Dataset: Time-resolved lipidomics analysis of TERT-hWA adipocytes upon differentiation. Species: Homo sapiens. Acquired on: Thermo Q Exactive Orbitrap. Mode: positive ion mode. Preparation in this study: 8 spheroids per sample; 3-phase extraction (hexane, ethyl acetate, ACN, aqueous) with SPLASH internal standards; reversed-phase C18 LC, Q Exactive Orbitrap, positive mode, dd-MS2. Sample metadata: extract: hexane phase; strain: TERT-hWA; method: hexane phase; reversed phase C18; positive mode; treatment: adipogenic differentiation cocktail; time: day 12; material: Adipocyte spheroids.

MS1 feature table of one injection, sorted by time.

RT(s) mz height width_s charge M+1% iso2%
669 436.858 3.5e4 35 - - -
669 317.305 3.1e4 19 - - -
669 326.342 2.7e4 22 - - -
671 604.790 5.0e4 110 - - -
671 384.347 3.7e4 16 - - -
671 742.761 3.5e4 27 - - -
671 964.785 3.3e4 38 - - -
671 429.844 3.2e4 35 - - -
671 311.147 3.2e4 48 - - -
671 389.346 2.9e4 30 - - -
674 601.480 6.3e4 13 - - -
674 276.879 5.2e4 178 3 81 -
674 399.179 4.0e4 40 - - -
674 455.314 3.7e4 48 - - -
674 280.175 3.2e4 62 - - -
674 280.097 3.0e4 13 - - -
674 283.151 2.8e4 16 - - -
674 271.153 2.8e4 22 - - -
677 764.639 1.9e5 21 1 62 -
677 575.465 8.0e4 13 - - -
677 689.535 4.4e4 13 - - -
677 294.192 3.0e4 32 - - -
679 757.539 2.2e5 19 1 47 -
679 505.364 8.4e4 307 - - -
679 684.580 3.7e4 16 - - -
682 710.593 3.3e5 27 1 45 13
682 520.474 2.1e5 13 - - -
682 548.505 1.3e5 16 1 39 -
682 541.403 1.3e5 11 - - -
682 731.522 1.2e5 24 1 38 -
682 269.136 4.3e4 86 - - -
682 408.311 2.9e4 21 - - -
685 715.549 3.3e5 27 1 53 -
685 801.574 9.4e4 11 - - -
685 801.622 7.4e4 21 1 51 -
685 271.033 6.7e4 64 - - -
685 823.556 5.1e4 11 - - -
685 796.668 4.2e4 13 - - -
685 352.248 3.8e4 48 - - -
685 349.060 3.8e4 62 - - -
685 724.609 3.6e4 27 - - -
685 313.236 2.8e4 16 - - -
687 372.066 2.1e5 376 - - -
687 643.492 6.3e4 35 - - -
687 529.462 4.2e4 21 - - -
687 278.269 3.1e4 35 - - -
690 793.509 2.4e5 19 1 54 16
690 788.554 2.0e5 16 1 54 -
690 816.585 9.8e4 19 1 62 -
690 742.513 8.4e4 11 - - -
690 747.467 7.6e4 11 - - -
690 644.495 6.7e4 102 - - -
690 809.483 5.3e4 13 - - -
690 569.455 4.6e4 13 - - -
690 775.606 4.4e4 16 - - -
690 342.300 2.9e4 24 - - -
690 334.223 2.9e4 19 - - -
693 650.536 2.3e5 16 1 46 -
693 634.541 1.9e5 16 1 40 -
693 655.492 1.6e5 16 1 45 -
693 760.531 1.2e5 11 1 56 -
693 678.568 8.5e4 16 - - -
693 908.239 8.1e4 11 - - -
693 767.581 7.6e4 24 - - -
693 909.240 7.5e4 11 1 78 -
693 762.625 7.0e4 24 1 48 -
693 269.074 4.2e4 54 - - -
693 391.108 4.0e4 62 - - -
693 335.175 3.7e4 37 - - -
693 468.891 3.2e4 62 - - -
695 715.473 2.4e5 13 1 49 -
695 639.497 1.2e5 13 - - -
695 662.573 9.4e4 13 - - -
695 406.330 2.9e4 27 - - -
698 799.528 1.1e5 11 - - -
698 794.572 9.5e4 11 - - -
698 546.489 5.9e4 32 - - -
698 495.834 4.9e4 67 - - -
698 687.518 4.8e4 13 - - -
698 688.521 3.4e4 27 - - -
698 591.402 3.2e4 43 - - -
701 351.100 1.5e5 124 - - -
701 350.987 4.5e4 62 - - -
701 334.837 4.3e4 59 - - -
703 624.641 2.8e5 19 1 46 -
703 1096.046 1.5e5 11 - - -
703 676.552 8.7e4 13 - - -
703 359.859 4.6e4 56 - - -
703 439.872 4.0e4 64 - - -
706 568.578 2.2e5 16 1 41 -
706 610.625 1.8e5 19 1 44 -
706 670.562 1.6e5 13 1 30 -
706 675.517 1.3e5 13 - - -
706 596.609 1.1e5 16 - - -
706 537.493 1.1e5 16 - - -
706 696.577 8.5e4 19 - - -
706 537.502 7.7e4 13 - - -
706 281.173 7.6e4 188 - - -
706 701.532 7.6e4 16 - - -
706 702.536 5.8e4 59 - - -
706 335.221 4.1e4 94 - - -
706 476.906 3.7e4 67 - - -
706 422.290 3.4e4 56 - - -
708 637.459 3.6e5 13 1 42 -
708 325.221 1.5e5 127 - - -
708 571.462 5.9e4 121 - - -
708 698.593 5.3e4 13 - - -
708 288.181 3.9e4 62 - - -
708 257.100 3.5e4 29 - - -
711 712.235 9.4e4 14 - - -
711 638.537 8.2e4 30 - - -
711 532.531 7.1e4 22 - - -
711 740.765 3.3e4 43 - - -
714 638.572 3.7e5 19 1 41 -
714 639.496 1.8e5 14 - - -
714 683.485 9.4e4 14 - - -
714 339.289 7.4e4 16 - - -
717 634.540 1.6e5 16 1 51 -
717 665.512 1.3e5 19 - - -
717 660.558 8.1e4 16 - - -
717 322.223 5.0e4 129 - - -
717 283.190 3.1e4 27 - - -
719 311.258 3.9e5 13 - - -
719 567.499 2.2e5 11 - - -
719 464.374 1.8e5 436 - - -
719 647.439 1.4e5 11 - - -
719 406.280 1.4e5 357 - - -
719 725.456 1.1e5 11 - - -
719 726.461 1.1e5 16 - - -
719 770.651 1.1e5 22 1 44 -
719 589.432 9.1e4 11 - - -
719 393.288 4.8e4 46 - - -
719 460.306 4.2e4 46 - - -
719 516.427 3.9e4 27 - - -
719 402.358 3.9e4 94 - - -
719 480.354 3.8e4 94 - - -
722 1155.973 4.2e5 11 1 83 -
722 657.468 3.9e5 13 1 43 -
722 313.273 3.6e5 13 1 21 -
722 579.441 1.5e5 13 1 39 -
722 633.486 1.3e5 14 - - -
722 715.473 1.2e5 13 - - -
722 754.620 1.1e5 19 - - -
722 716.474 8.8e4 14 - - -
722 980.762 7.8e4 14 - - -
722 979.757 7.5e4 14 - - -
722 474.488 6.6e4 19 - - -
722 742.620 5.4e4 16 - - -
722 285.242 5.2e4 46 - - -
722 763.555 4.9e4 154 - - -
722 711.597 4.3e4 13 - - -
722 974.812 3.8e4 22 - - -
722 796.667 3.5e4 14 - - -
725 504.361 2.3e5 309 - - -
725 717.387 1.5e5 13 1 60 -
725 448.291 4.7e4 121 - - -
725 305.252 4.2e4 54 - - -
725 906.826 3.7e4 99 - - -
725 384.347 3.5e4 32 - - -
725 271.227 3.4e4 27 - - -
725 342.300 3.2e4 35 - - -
727 744.170 3.4e5 16 1 63 47
727 636.557 1.4e5 22 1 37 -
727 534.489 9.4e4 11 - - -
727 429.261 4.7e4 24 - - -
727 684.578 4.4e4 11 - - -
727 313.162 4.1e4 113 - - -
730 374.063 1.9e5 191 - - -
730 641.512 1.3e5 22 1 46 -
730 775.607 1.1e5 24 1 62 -
730 378.358 4.8e4 124 - - -
730 352.248 3.5e4 32 - - -
733 271.115 4.6e4 89 - - -
733 494.831 3.6e4 13 - - -
733 286.274 3.6e4 19 - - -
733 400.903 3.3e4 13 - - -
736 372.136 1.3e5 129 - - -
736 574.541 5.5e4 13 - - -
736 271.033 5.3e4 24 - - -
736 417.377 5.2e4 127 - - -
736 450.358 4.7e4 102 - - -
736 293.173 4.4e4 127 - - -
736 308.207 4.1e4 86 - - -
736 269.074 4.0e4 38 - - -
736 439.872 3.0e4 16 - - -
738 481.285 1.0e5 269 - - -
738 785.626 6.6e4 38 - - -
738 442.303 4.4e4 30 - - -
738 478.179 3.6e4 27 - - -
738 284.994 3.4e4 11 - - -
738 563.822 3.3e4 13 - - -
741 569.434 3.2e5 13 1 36 -
741 666.531 2.9e5 13 1 50 -
741 671.486 2.6e5 13 1 47 -
741 694.562 1.6e5 13 - - -
741 553.460 8.0e4 11 - - -
741 545.457 7.9e4 13 - - -
741 267.158 4.6e4 119 - - -
741 251.164 4.3e4 400 - - -
741 295.227 4.1e4 331 - - -
